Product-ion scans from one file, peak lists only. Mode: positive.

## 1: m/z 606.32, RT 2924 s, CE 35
strong (>30%): 476.37
medium (5-30%): 233.08 532.89 536.35 542.05 561.79 562.90 587.63 589.08 593.74 594.38 596.40 597.27 598.27

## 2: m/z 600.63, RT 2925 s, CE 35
strong (>30%): 477.03 535.47 555.83 582.16 583.24 589.35 590.87 592.00
medium (5-30%): 478.02 538.01 540.85 556.79 558.08 585.36

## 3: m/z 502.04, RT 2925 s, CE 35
strong (>30%): 457.97 475.82 483.93 486.52 489.29 489.96 491.45 492.48
medium (5-30%): 427.70 428.71 446.65 485.01 494.06 495.31

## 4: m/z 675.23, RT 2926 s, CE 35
strong (>30%): 610.61 633.30 633.99 656.64 659.80 666.02
medium (5-30%): 600.76 602.28 612.07 614.62 615.61 657.50 660.81 662.31

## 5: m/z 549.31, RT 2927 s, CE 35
strong (>30%): 476.88 490.95 504.82 505.76 507.72 522.74 530.49 531.20 533.55 536.95 538.62 539.97 540.64
medium (5-30%): 476.16

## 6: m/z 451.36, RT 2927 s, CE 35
strong (>30%): 361.79 362.79 363.79 379.73 406.90 407.84 423.86 424.62 425.56 433.28 435.97 439.66 442.47
medium (5-30%): 378.82

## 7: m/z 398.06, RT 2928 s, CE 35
strong (>30%): 325.56 341.42 353.98 355.12 362.96 370.66 371.76 380.30 382.46 385.65 388.47 389.64 395.85 397.99

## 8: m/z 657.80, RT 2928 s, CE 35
strong (>30%): 639.11 642.51 645.31 648.16 649.48
medium (5-30%): 593.44 597.43 613.33 615.35 638.23 639.99 640.62 648.80 657.77

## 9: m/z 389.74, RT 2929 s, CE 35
strong (>30%): 260.74 318.20 344.97 345.97 361.39 363.72 371.04 377.99 380.36 381.14 381.93 384.57 389.82
medium (5-30%): 333.87

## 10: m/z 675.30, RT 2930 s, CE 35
strong (>30%): 611.03 633.37 657.35 660.26 665.93
medium (5-30%): 605.21 608.06 612.99 630.82 658.12 659.27 661.71 662.86 664.71

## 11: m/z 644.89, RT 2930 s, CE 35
strong (>30%): 572.22 582.74 626.46 628.66 633.60 635.45 636.25 644.68
medium (5-30%): 571.14 579.38 600.20 600.84 617.95 637.59

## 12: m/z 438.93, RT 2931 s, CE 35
strong (>30%): 348.97 365.37 366.80 395.09 395.87 412.64 413.81 420.37 421.12 422.10 427.52 429.47 432.31 438.95

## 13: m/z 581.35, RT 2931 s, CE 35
strong (>30%): 508.86 566.46 571.84 572.97
medium (5-30%): 461.06 506.78 516.14 524.46 536.62 538.11 562.68 563.51 565.80 568.82

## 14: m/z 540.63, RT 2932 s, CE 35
strong (>30%): 450.62 467.01 476.69 479.77 480.98 497.91 498.75 523.30 525.93 528.03 530.85 531.58 532.55 540.87

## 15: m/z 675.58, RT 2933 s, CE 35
strong (>30%): 274.34 633.58 656.66 657.44 661.55 665.66 666.38
medium (5-30%): 345.29 460.45 610.23 611.08 630.48 632.68 660.07

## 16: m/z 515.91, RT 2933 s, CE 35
strong (>30%): 288.19 471.99 473.95 497.18 498.11 501.14 503.58 506.76 515.68
medium (5-30%): 489.70 499.55 505.64 507.98 509.06

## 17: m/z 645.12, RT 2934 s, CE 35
strong (>30%): 570.75 572.70 575.37 626.50 629.83 635.71
medium (5-30%): 571.74 581.54 582.99 600.78 618.12 628.72 634.02 636.37

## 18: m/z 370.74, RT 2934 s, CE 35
strong (>30%): 344.82 351.97 353.11 358.73 360.89 364.89 365.80 367.28 370.88
medium (5-30%): 242.99 326.16 351.28 361.78 363.76

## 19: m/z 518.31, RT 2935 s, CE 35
strong (>30%): 445.80 460.37 491.60 492.67 499.99 503.06 504.08 505.93 506.85 508.84 509.71
medium (5-30%): 474.04 476.46 501.99

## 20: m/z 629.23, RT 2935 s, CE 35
strong (>30%): 562.96 565.10 566.17 570.11 571.45 572.57 584.28 602.65 610.29 611.82 614.52 617.76 620.06 629.39

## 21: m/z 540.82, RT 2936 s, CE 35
strong (>30%): 450.17 456.72 480.02 496.05 522.48 523.37 524.61 525.72 526.84 529.34 530.38 531.28 532.04
medium (5-30%): 478.17

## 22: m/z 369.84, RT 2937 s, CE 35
strong (>30%): 242.83 307.72 325.86 343.53 344.78 351.01 351.90 357.73 360.04 360.87 363.82 364.84 366.84 369.94

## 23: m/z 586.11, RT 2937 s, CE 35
strong (>30%): 511.65 513.05 521.65 568.32 571.36 573.66 574.61 576.82 578.06
medium (5-30%): 495.52 513.75 560.69 575.92 585.89

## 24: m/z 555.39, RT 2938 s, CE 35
strong (>30%): 510.54 511.43 528.63 536.42 537.22 540.01 542.60 544.49 546.08
medium (5-30%): 390.23 480.65 490.58 538.88 543.58

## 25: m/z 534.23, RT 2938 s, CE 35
strong (>30%): 204.14 317.32 400.14 445.39 476.46 516.01 516.81 521.63 524.66 525.56
medium (5-30%): 448.02 490.88 520.11 533.91

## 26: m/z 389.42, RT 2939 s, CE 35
strong (>30%): 318.14 344.05 345.05 345.82 360.87 363.80 365.82 371.07 377.77 378.79 379.82 381.34 387.20 389.46

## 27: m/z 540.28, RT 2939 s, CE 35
strong (>30%): 456.71 461.67 466.00 475.94 479.83 495.86 496.91 520.17 521.88 522.68 524.17 526.37 528.06 531.41

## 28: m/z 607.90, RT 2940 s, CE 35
strong (>30%): 476.98 535.47 547.12 563.24 564.23 565.27 582.82 588.09 589.52 590.34 591.87 595.73 598.27 599.19

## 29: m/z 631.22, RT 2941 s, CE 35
strong (>30%): 345.36 353.21 440.32 460.37 502.38 537.16 555.23 575.36 613.25
medium (5-30%): 240.01 274.32 325.25 557.38 621.78

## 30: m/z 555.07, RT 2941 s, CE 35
strong (>30%): 542.67 545.58
medium (5-30%): 462.62 482.53 496.88 510.98 528.43 529.50 536.50 537.35 538.68 540.42 544.63 546.52

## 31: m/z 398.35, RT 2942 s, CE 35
strong (>30%): 343.65 354.76 371.01 380.09 381.15 382.42 383.25 384.02 386.03 387.05 388.49 389.30 392.49 395.54

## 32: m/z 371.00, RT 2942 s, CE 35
strong (>30%): 326.88 344.91 347.80 352.04 353.14 355.12 360.90 361.85 365.44 367.91 370.88
medium (5-30%): 328.99 342.89 366.15

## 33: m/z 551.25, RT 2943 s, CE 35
strong (>30%): 478.96 494.49 506.89 524.80 533.58 536.33 538.71 539.98 542.15
medium (5-30%): 477.92 509.75 532.77 537.84 543.44

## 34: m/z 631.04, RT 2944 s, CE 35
strong (>30%): 345.28 353.09 460.41 502.38 537.09 555.17 575.36 613.06
medium (5-30%): 240.15 274.18 325.09 422.24 440.30 557.50

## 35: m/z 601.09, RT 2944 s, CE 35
strong (>30%): 477.23 582.89 589.14 591.60 592.45
medium (5-30%): 528.11 541.26 544.15 556.42 557.51 558.66 573.91 584.62 587.65

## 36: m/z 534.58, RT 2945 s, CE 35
strong (>30%): 204.04 317.39 445.31 476.24 477.12 516.26 517.11 525.53
medium (5-30%): 345.08 400.02 448.20 459.05 522.04 526.52

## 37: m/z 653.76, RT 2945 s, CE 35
strong (>30%): 580.20 593.11 594.96 609.32 610.62 627.04 633.62 635.42 636.56 640.49 641.39 642.01 644.49 645.25

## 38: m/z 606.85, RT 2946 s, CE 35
strong (>30%): 476.26 476.91 588.20 589.24 594.24 597.75
medium (5-30%): 233.00 411.66 477.64 532.75 533.94 539.52 590.29 598.56

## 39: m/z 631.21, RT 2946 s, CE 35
strong (>30%): 345.26 353.14 460.46 502.32 537.19 555.14 575.41 613.06
medium (5-30%): 240.06 274.28 325.22 422.26 440.39 557.38

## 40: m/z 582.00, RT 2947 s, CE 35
strong (>30%): 509.46 563.63 566.65 572.76
medium (5-30%): 457.05 461.16 508.81 515.86 517.06 538.07 564.43 567.61 569.66 573.46

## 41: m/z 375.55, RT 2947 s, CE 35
strong (>30%): 246.82 264.74 330.95 331.86 346.95 348.69 349.69 351.85 356.97 363.73 365.95 369.75 371.94 373.91

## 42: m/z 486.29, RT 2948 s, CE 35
strong (>30%): 395.72 411.86 441.96 442.73 459.65 467.98 469.08 470.72 475.35 476.77 477.64
medium (5-30%): 426.18 429.24 471.84

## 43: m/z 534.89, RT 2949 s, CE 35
strong (>30%): 445.32 477.02 516.60 517.68 519.14 525.63 526.48
medium (5-30%): 204.01 420.12 465.34 476.25 490.34 491.27 514.65

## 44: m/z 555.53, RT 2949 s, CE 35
strong (>30%): 387.35 390.24 510.96 537.23 540.25 545.88 546.50
medium (5-30%): 462.23 482.96 494.22 511.83 512.89 542.78 544.09

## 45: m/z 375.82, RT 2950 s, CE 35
strong (>30%): 246.68 264.78 318.17 330.96 331.96 332.79 349.72 356.92 357.93 365.98 369.74 375.89
medium (5-30%): 361.10 372.83

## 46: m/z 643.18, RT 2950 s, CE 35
strong (>30%): 568.78 582.85 586.39 598.50 600.31 601.78 615.91 616.85 624.03 625.27 628.37 630.29 633.57 634.51

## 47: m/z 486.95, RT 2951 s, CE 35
strong (>30%): 442.92 460.63 467.82 468.89 472.26 474.60 475.74 477.57 478.31
medium (5-30%): 423.28 429.18 443.81 461.88 471.07

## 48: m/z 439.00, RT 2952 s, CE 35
strong (>30%): 348.95 365.98 366.82 394.87 395.89 397.65 412.26 413.83 420.35 421.28 426.97 429.50 430.34 438.64

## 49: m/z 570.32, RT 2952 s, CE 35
strong (>30%): 479.80 480.82 495.99 496.77 497.93 511.73 525.89 526.73 544.36 551.92 554.76 555.89 557.62 560.98

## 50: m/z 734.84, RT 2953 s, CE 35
strong (>30%): 660.37 661.91 665.86 674.29 676.39 690.24 714.72 715.95 716.83 717.71 718.50 721.11 722.86 725.12

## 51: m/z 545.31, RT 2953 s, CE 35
strong (>30%): 455.00 471.03 472.05 501.04 503.02 518.47 527.07 535.98 544.97
medium (5-30%): 472.77 519.36 530.05 531.66 542.59

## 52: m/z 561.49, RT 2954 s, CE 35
strong (>30%): 445.95 543.15 549.46 551.73 552.46
medium (5-30%): 486.78 493.98 495.12 499.94 501.93 516.57 517.55 544.04 545.35

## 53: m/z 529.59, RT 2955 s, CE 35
strong (>30%): 455.76 457.79 473.60 484.95 485.79 487.55 502.47 503.48 511.01 512.08 513.42 514.34 520.18 521.08

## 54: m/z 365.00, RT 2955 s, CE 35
strong (>30%): 276.88 308.42 319.86 320.83 321.92 340.90 347.16 353.00 353.76 355.94 364.77
medium (5-30%): 295.56 338.25 346.24

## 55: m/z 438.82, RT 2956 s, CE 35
strong (>30%): 348.93 366.77 394.89 396.14 412.01 412.63 420.00 421.03 429.33 430.38 433.16 438.85
medium (5-30%): 368.84 378.96

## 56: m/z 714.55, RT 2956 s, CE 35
strong (>30%): 410.31 473.49 588.55 623.76 639.65 696.80 703.44 705.64
medium (5-30%): 641.82 697.76 698.87 701.76 702.74 704.78

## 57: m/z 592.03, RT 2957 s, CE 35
strong (>30%): 534.99 547.70 566.40 573.90 574.60 576.75 582.59 583.36
medium (5-30%): 523.82 548.88 565.25 575.63 578.52 579.47

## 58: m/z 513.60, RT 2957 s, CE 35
strong (>30%): 422.90 439.80 468.75 485.31 487.59 494.88 495.79 498.57 500.93 502.01 503.02 504.24 505.58 513.78

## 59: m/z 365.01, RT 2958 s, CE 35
strong (>30%): 319.97 320.86 321.86 346.45 347.42 355.90 364.71
medium (5-30%): 213.00 276.79 292.91 294.88 322.86 338.61 352.85

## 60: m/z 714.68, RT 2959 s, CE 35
strong (>30%): 297.00 410.13 473.52 566.49 588.44 594.15 703.71 705.76
medium (5-30%): 382.25 595.31 623.75 639.63 696.19 705.00
